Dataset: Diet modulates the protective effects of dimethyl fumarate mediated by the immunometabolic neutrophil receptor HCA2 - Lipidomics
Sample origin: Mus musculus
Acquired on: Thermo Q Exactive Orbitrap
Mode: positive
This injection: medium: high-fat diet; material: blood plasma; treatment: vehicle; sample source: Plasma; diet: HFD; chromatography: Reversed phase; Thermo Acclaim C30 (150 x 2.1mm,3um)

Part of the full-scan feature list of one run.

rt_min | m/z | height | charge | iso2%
16.76 | 597.4865 | 2.4e5 | 1 | -
16.76 | 1236.1061 | 2.3e5 | - | -
16.81 | 629.5468 | 5.9e6 | 1 | 10
16.81 | 828.6821 | 3.9e6 | 1 | 14
16.81 | 624.5913 | 1.4e6 | 1 | -
16.81 | 589.5539 | 1.3e6 | 1 | -
16.81 | 1177.6179 | 8.5e5 | 1 | 27
16.81 | 1123.6476 | 5.3e5 | 1 | 20
16.81 | 939.6613 | 4.2e5 | 2 | -
16.81 | 1382.5045 | 2.4e5 | - | -
16.81 | 645.5213 | 2.4e5 | - | -
16.86 | 917.7190 | 6.3e6 | 1 | -
16.86 | 844.6767 | 2.5e6 | 1 | 17
16.86 | 998.7552 | 1.1e6 | 1 | -
16.86 | 933.6923 | 6.1e5 | 1 | -
16.86 | 904.7138 | 5.8e5 | 1 | -
16.86 | 866.6580 | 5.6e5 | 1 | -
16.86 | 911.7280 | 3.0e5 | - | -
16.89 | 1649.3710 | 2.5e6 | 1 | -
16.89 | 937.7439 | 9.1e5 | 1 | -
16.89 | 614.6228 | 7.6e5 | 1 | -
16.89 | 954.7860 | 4.4e5 | 1 | -
16.89 | 1729.4065 | 2.7e5 | - | -
16.89 | 1106.6283 | 2.7e5 | - | -
16.89 | 932.7900 | 2.5e5 | 1 | -
16.92 | 794.6866 | 1.2e7 | 1 | 17
16.92 | 812.6978 | 9.0e6 | 1 | 15
16.92 | 632.6333 | 5.4e6 | 1 | 12
16.92 | 786.6371 | 1.0e6 | 1 | -
16.92 | 1646.3676 | 8.3e5 | 1 | -
16.92 | 902.6643 | 7.0e5 | 1 | -
16.92 | 679.5629 | 4.5e5 | 1 | -
16.92 | 1038.6403 | 3.5e5 | 1 | -
16.96 | 920.3114 | 9.3e6 | 1 | 81
16.96 | 891.7035 | 6.8e5 | 1 | -
16.96 | 1026.7835 | 2.4e5 | 1 | -
17.00 | 670.6109 | 3.1e6 | 1 | -
17.00 | 630.6184 | 1.4e6 | 1 | -
17.00 | 739.5849 | 9.9e5 | 1 | 15
17.00 | 650.6444 | 7.7e5 | 1 | -
17.00 | 648.6294 | 6.7e5 | 1 | -
17.00 | 916.6749 | 6.1e5 | 1 | -
17.00 | 841.7194 | 3.7e5 | 1 | -
17.04 | 894.6950 | 5.5e6 | 1 | 22
17.04 | 734.6298 | 7.7e5 | 1 | 15
17.04 | 984.6654 | 2.3e5 | 1 | -
17.07 | 765.6012 | 6.8e6 | 1 | 14
17.07 | 760.6461 | 5.8e6 | 1 | 14
17.07 | 781.5763 | 8.4e5 | - | -
17.07 | 599.5041 | 7.6e5 | 1 | -
17.07 | 743.6199 | 3.6e5 | 1 | -
17.07 | 463.3783 | 3.2e5 | 1 | -
17.09 | 1000.7750 | 1.1e6 | 1 | 25
17.14 | 646.6123 | 2.3e6 | 1 | -
17.14 | 624.6302 | 1.5e6 | 1 | 10
17.14 | 606.6195 | 4.0e5 | 1 | -
17.18 | 684.6283 | 3.6e5 | 1 | 11
17.18 | 1054.2998 | 2.9e5 | 1 | 104
17.21 | 915.7070 | 1.5e6 | 1 | -
17.21 | 910.7520 | 4.9e5 | 1 | -
17.30 | 870.6962 | 7.0e6 | 1 | 17
17.30 | 892.6768 | 7.9e5 | 1 | -
17.30 | 960.6662 | 3.4e5 | 1 | 19
17.30 | 976.7750 | 3.1e5 | 1 | -
17.30 | 751.6245 | 2.7e5 | 1 | -
17.30 | 773.6035 | 2.6e5 | 1 | 22
17.30 | 819.7235 | 2.3e5 | 1 | -
17.33 | 690.6378 | 5.0e6 | 1 | 13
17.33 | 668.6557 | 4.5e6 | 1 | 11
17.33 | 650.6455 | 5.6e5 | 1 | 17
17.33 | 733.6127 | 4.2e5 | 1 | -
17.33 | 866.6988 | 3.5e5 | - | -
17.33 | 986.7579 | 2.7e5 | 1 | -
17.36 | 618.6190 | 6.3e6 | 1 | 11
17.36 | 636.6296 | 3.1e6 | 1 | 10
17.36 | 1294.2346 | 9.2e5 | 1 | 43
17.36 | 600.6083 | 7.5e5 | 1 | 9
17.36 | 1326.2617 | 5.2e5 | 1 | 43
17.36 | 674.5851 | 4.2e5 | 1 | -
17.39 | 867.7054 | 5.5e5 | 1 | -
17.39 | 939.7623 | 4.1e5 | 1 | 22
17.42 | 705.5801 | 3.7e5 | 1 | -
17.47 | 829.7173 | 3.4e6 | 1 | 14
17.47 | 917.7215 | 2.6e6 | 1 | -
17.47 | 912.7670 | 2.0e6 | 1 | -
17.47 | 791.6169 | 1.5e6 | 1 | 16
17.47 | 786.6619 | 1.4e6 | 1 | 17
17.47 | 919.6898 | 2.3e5 | - | -
17.47 | 933.6961 | 2.3e5 | 1 | -
17.49 | 851.6996 | 7.3e5 | 1 | -
17.52 | 848.6961 | 6.7e5 | 1 | 15
17.55 | 707.5950 | 3.9e5 | 1 | -
17.55 | 858.6914 | 2.4e5 | 1 | -
17.62 | 893.7210 | 2.8e6 | 1 | -
17.62 | 888.7657 | 7.2e5 | 1 | -
17.62 | 647.5592 | 7.0e5 | 1 | 9
17.62 | 935.7089 | 5.7e5 | 1 | 15
17.62 | 962.7565 | 5.2e5 | 1 | -
17.62 | 656.6318 | 4.4e5 | 1 | -
17.62 | 984.7399 | 3.3e5 | 1 | -
17.62 | 1006.7224 | 2.6e5 | 1 | -
17.62 | 467.4095 | 2.3e5 | - | -
17.65 | 919.7361 | 7.0e6 | 1 | -
17.65 | 994.3311 | 3.7e6 | 1 | 87
17.65 | 879.7439 | 2.8e6 | 1 | -
17.65 | 914.7814 | 2.0e6 | 1 | -
17.65 | 689.5692 | 1.9e6 | 1 | 11
17.65 | 684.6141 | 1.1e6 | 1 | 12
17.65 | 853.7288 | 9.2e5 | 1 | -
17.65 | 856.7149 | 8.8e5 | 1 | -
17.65 | 634.6499 | 8.1e5 | 1 | -
17.65 | 988.7744 | 4.0e5 | 1 | -
17.65 | 956.8037 | 3.2e5 | 1 | -
17.65 | 673.5751 | 2.5e5 | - | -
17.65 | 597.4879 | 2.4e5 | 1 | -
17.65 | 1010.7551 | 2.3e5 | 1 | -
17.69 | 715.5849 | 3.5e6 | 1 | 12
17.69 | 710.6296 | 2.5e6 | 1 | 12
17.69 | 521.4568 | 5.7e5 | 1 | -
17.69 | 493.4251 | 3.9e5 | 1 | -
17.69 | 731.5588 | 3.4e5 | 1 | -
17.69 | 836.6525 | 2.2e5 | - | -
17.71 | 628.3744 | 1.0e6 | 1 | 9
17.71 | 906.7192 | 1.0e6 | 1 | 26
17.71 | 911.6732 | 9.4e5 | 1 | 20
17.71 | 965.8065 | 5.2e5 | 1 | 21
17.75 | 605.5477 | 1.9e6 | 1 | 9
17.75 | 817.6313 | 1.1e6 | 1 | 18
17.75 | 630.6158 | 5.4e5 | 1 | -
17.75 | 960.7847 | 3.5e5 | 1 | -
17.79 | 631.5632 | 4.2e6 | 1 | 10
17.79 | 812.6761 | 1.1e6 | 1 | -
17.79 | 608.6336 | 1.1e6 | 1 | 10
17.79 | 660.6261 | 1.0e6 | 1 | -
17.79 | 591.5707 | 7.9e5 | 1 | -
17.79 | 638.6442 | 7.8e5 | 1 | -
17.79 | 626.6081 | 5.7e5 | 1 | -
17.79 | 1129.3161 | 5.2e5 | 1 | 66
17.79 | 1128.3155 | 4.2e5 | - | -
17.79 | 788.6535 | 3.6e5 | 1 | -
17.79 | 609.5820 | 3.2e5 | 1 | -
17.79 | 1324.1579 | 2.6e5 | 1 | 59
17.79 | 1028.8053 | 2.5e5 | 1 | -
17.79 | 681.5792 | 2.3e5 | 1 | -
17.81 | 519.4404 | 5.4e6 | 1 | -
17.81 | 757.5735 | 2.5e6 | - | -
17.81 | 1460.2114 | 1.2e6 | 1 | 49
17.81 | 439.3776 | 9.9e5 | 1 | -
17.81 | 1350.1713 | 5.7e5 | 1 | 34
17.81 | 778.6654 | 3.6e5 | 1 | -
17.81 | 777.6716 | 3.3e5 | - | -
17.81 | 765.6785 | 2.5e5 | - | -
17.87 | 547.4715 | 3.7e5 | 1 | -
17.87 | 852.6804 | 2.3e5 | - | -
17.90 | 830.6977 | 1.5e6 | 1 | -
17.90 | 635.5974 | 3.5e5 | 1 | -
17.90 | 704.6520 | 3.0e5 | 1 | -
17.90 | 682.6699 | 2.5e5 | 1 | -
17.90 | 839.6716 | 2.4e5 | - | -
17.92 | 683.5939 | 3.1e6 | 1 | 13
17.92 | 1391.2372 | 2.4e6 | 1 | 54
17.92 | 1333.2307 | 1.2e6 | 1 | 45
17.92 | 678.6384 | 8.6e5 | 1 | -
17.92 | 1307.2153 | 8.3e5 | 1 | 44
17.92 | 643.6015 | 6.4e5 | 1 | -
17.92 | 661.6107 | 3.2e5 | 1 | -
17.92 | 1281.1964 | 2.3e5 | 1 | -
17.97 | 1322.2628 | 7.4e6 | 1 | 43
17.97 | 614.6227 | 3.1e6 | 1 | 11
17.97 | 1417.2515 | 2.2e6 | 1 | 52
17.97 | 688.5993 | 9.3e5 | 1 | 17
17.97 | 804.6825 | 5.0e5 | 1 | 22
17.97 | 709.6925 | 4.8e5 | - | -
17.97 | 602.6223 | 4.3e5 | 1 | -
17.97 | 264.2679 | 4.0e5 | - | -
17.97 | 740.6125 | 4.0e5 | - | -
17.97 | 944.5755 | 2.9e5 | 1 | -
17.97 | 708.6969 | 2.8e5 | - | -
17.97 | 876.5892 | 2.3e5 | - | -
18.01 | 762.6596 | 8.2e6 | 1 | 15
18.01 | 767.6149 | 7.1e6 | 1 | 15
18.01 | 917.7197 | 2.7e6 | 1 | -
18.01 | 880.7141 | 1.5e6 | 1 | 43
18.01 | 601.5182 | 1.4e6 | 1 | -
18.01 | 575.5027 | 7.1e5 | 1 | -
18.01 | 869.7201 | 6.2e5 | 1 | -
18.01 | 783.5905 | 6.0e5 | - | -
18.01 | 463.3772 | 4.7e5 | - | -
18.01 | 465.3934 | 3.7e5 | - | -
18.01 | 735.5681 | 2.9e5 | - | -
18.01 | 933.6940 | 2.4e5 | 1 | -
18.01 | 1006.7813 | 2.3e5 | - | -
18.01 | 954.7880 | 2.2e5 | 1 | -
18.03 | 1443.2675 | 3.2e6 | 1 | 48
18.03 | 895.7359 | 2.3e6 | 1 | -
18.03 | 891.7037 | 9.2e5 | 1 | -
18.03 | 838.6930 | 7.3e5 | 1 | -
18.03 | 887.6727 | 4.4e5 | 1 | -
18.03 | 886.7492 | 4.2e5 | 1 | -
18.03 | 832.7053 | 3.8e5 | 1 | -
